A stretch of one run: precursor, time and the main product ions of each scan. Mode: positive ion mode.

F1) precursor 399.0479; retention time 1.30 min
strong (>30%): 211.0197
medium (5-30%): 215.0158 205.0706 212.0244 186.0358 225.0885 157.1017 379.0419 220.0851 187.0897 185.0508 205.9515 289.9878 275.9966 73.0554 204.0879 122.0346 290.0793 132.9452 168.0559 118.0830 204.0564 268.9136 189.0331 308.0899 358.9597 107.0217 108.9161 119.0846 158.0461 163.0570 249.0265 297.9629 381.0945 391.0591 66.0688

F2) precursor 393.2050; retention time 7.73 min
strong (>30%): 393.2076
medium (5-30%): 372.4214 328.9600 375.0225 353.8982
weak (<5%): 153.8308 246.0050 269.0147 105.0847 345.1168 384.6736 253.0189 153.0739 380.4653 345.0905 274.9394 308.8030 366.8575 374.1635 125.1300 352.9328 106.9270 229.1529 254.2012 259.0124 305.8267 381.6853 233.0318 159.0786 350.8345 391.2457 390.0959 228.1292

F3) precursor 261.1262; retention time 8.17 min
strong (>30%): 261.1294
medium (5-30%): 259.1179 198.9566 229.9760 228.0092 136.9589 150.9658 172.9913 106.0950
weak (<5%): 142.0838 164.1694 128.0725 180.9312 191.0001 225.0854 214.7583 259.1535

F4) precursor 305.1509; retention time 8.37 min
strong (>30%): 280.8658 245.8898 220.0323 191.1436 252.0736 252.8706 270.9447 210.9548 175.0449 224.8590 73.9616 121.1153 269.9627 285.0239 154.1447 245.0417 246.8896 281.9124 209.8635 215.0447 287.1381 122.0612 252.1653 151.1080 267.0536 267.0926 268.8063 93.0324 219.1710 229.0087 270.8956 180.8808 248.8638 269.1719 283.1218 175.7962

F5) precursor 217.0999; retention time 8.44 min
strong (>30%): 217.1031
medium (5-30%): 194.9292 185.1484 184.0612 175.0079 166.9561 215.0201 205.1584 141.0681 215.0913 140.9121 151.1470 174.9842

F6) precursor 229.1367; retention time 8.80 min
strong (>30%): 229.1398
medium (5-30%): 145.9283 186.9550 204.9666 128.9494 187.9616 207.8580 216.0142 165.9576 171.8465 185.0397 168.0686 146.0565 167.9181 113.9689 164.0648 129.9466 188.9562 165.9235 163.9628 204.0846 48.9350 164.9404 105.9330 155.0426 163.9380 181.9768 227.1204 168.9599 80.9488 117.9326

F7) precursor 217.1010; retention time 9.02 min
strong (>30%): 217.1040
medium (5-30%): 162.9375 123.1165 194.9734 214.1200 163.0671 176.0281 175.0551 109.8882 173.1380 134.9353 169.0429 175.0050 183.9935 105.8921 206.0571 154.9535

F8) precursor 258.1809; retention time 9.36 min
strong (>30%): 258.1840
medium (5-30%): 214.1594 134.8616 185.9120 100.9678 112.8839 114.9188 240.8041 201.9214 167.8884 233.9353 205.0359 197.9588 215.9270 182.0444 217.1132 239.1576 113.8523 212.9425 218.9382 256.2621 139.0025
weak (<5%): 205.1221

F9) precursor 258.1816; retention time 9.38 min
strong (>30%): 258.1840
medium (5-30%): 199.8505 212.8057 171.1039 117.1505 168.2133 234.9315 214.1062 193.1242 137.8736 131.0290 179.0781 229.7649 144.0766 256.1534 132.8763 228.1386 186.8257 197.9109 176.8928 209.7651 224.9721 237.9400 158.9782 207.1329 215.1641 239.1481 142.1788 215.1028 221.1523 214.1562

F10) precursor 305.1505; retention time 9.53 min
strong (>30%): 263.9012 82.1064 262.0808 252.0451 282.1479 203.8463 261.9616 268.9432 272.8711 161.9915 225.0470 296.8647 200.9073 250.8047 303.1597 257.0400 286.9196 237.8696 259.0543 213.0093 234.0084 303.1236 139.0753 204.8535 247.1304 190.8822 262.2129
medium (5-30%): 167.0791

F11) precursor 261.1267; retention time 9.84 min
strong (>30%): 261.1301
medium (5-30%): 240.9335 93.9328
weak (<5%): 93.0725 216.1169 130.9652 139.9167 251.1987 167.9682 259.1188 237.9584 193.0910 236.9542 122.1622 217.8584 250.7446 60.9746 144.9523 209.9179 254.0109 111.0850 175.2053 244.1106 249.2592 259.0925 128.1052 129.0837 180.1264 246.0300 126.0266 180.0116 104.8604 140.1145

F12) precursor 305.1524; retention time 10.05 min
strong (>30%): 225.8986 296.1312 267.9322 242.0688 161.9965 214.9394 231.0158 237.8879 302.0309 207.0585 151.0785 245.1255 285.1894 303.1665 274.3030 205.0101 209.8719 265.8998 277.0591 251.2019 281.9005 239.2467 288.9009 174.9052 219.9730 247.0457 286.1740 287.1040 303.0991 147.8834 243.7253 245.8865 263.1095

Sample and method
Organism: Peltigera hymenina (lichen)
Acquired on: maXis
Extract: 50:50 acetonitrile/water
Method: UHPLC C18, Maxis Q-TOF, positive ESI
Material: lichen surface scrape
Dataset: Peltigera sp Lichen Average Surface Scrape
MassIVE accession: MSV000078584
